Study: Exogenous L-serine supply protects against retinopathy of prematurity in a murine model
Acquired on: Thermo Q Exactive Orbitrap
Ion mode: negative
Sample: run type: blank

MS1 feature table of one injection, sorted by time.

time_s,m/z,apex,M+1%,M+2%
1476,126.9036,7.6e4,-,-
1482,114.9349,1.6e5,-,-
1486,94.9961,3.9e4,-,-
1494,94.9623,3.9e4,-,-
1506,94.9959,4.0e4,-,-
1508,114.9348,1.5e5,2,-
1511,162.9586,5.1e4,-,-
1513,94.9622,4.0e4,-,-
1519,114.9349,1.5e5,-,-
1523,94.9961,3.9e4,-,-
1534,109.0393,5.9e4,-,-
1535,114.9349,1.5e5,-,-
1548,114.9349,1.3e5,-,-
1566,114.9349,1.3e5,-,-
1570,94.9960,4.2e4,-,-
1571,114.9348,1.3e5,-,-
1580,114.9349,1.3e5,-,-
1592,94.9621,3.9e4,-,-
1600,114.9349,1.2e5,-,-
1604,94.9959,4.1e4,-,-
1617,94.9627,4.0e4,-,-
1618,94.9956,3.8e4,-,-
1626,114.9349,1.2e5,2,-
1629,94.9622,4.1e4,-,-
1640,114.9349,1.2e5,-,-
1652,94.9623,4.3e4,-,-
1658,94.9961,4.3e4,-,-
1669,109.0393,8.6e4,-,-
1670,106.0396,5.2e5,-,-
1670,107.0349,1.1e5,-,-
1670,122.0345,4.0e4,-,-
1680,94.9622,4.2e4,-,-
1683,94.9959,4.2e4,-,-
1685,94.9624,4.4e4,-,-
1688,114.9349,1.2e5,-,-
1694,114.9349,1.3e5,-,-
1702,114.9349,1.1e5,-,-
1731,114.9349,1.1e5,-,-
1739,167.9818,4.4e4,-,-
1739,94.9962,4.4e4,-,-
1760,94.9957,4.4e4,-,-
1769,94.9627,3.9e4,-,-
1771,94.9963,3.9e4,-,-
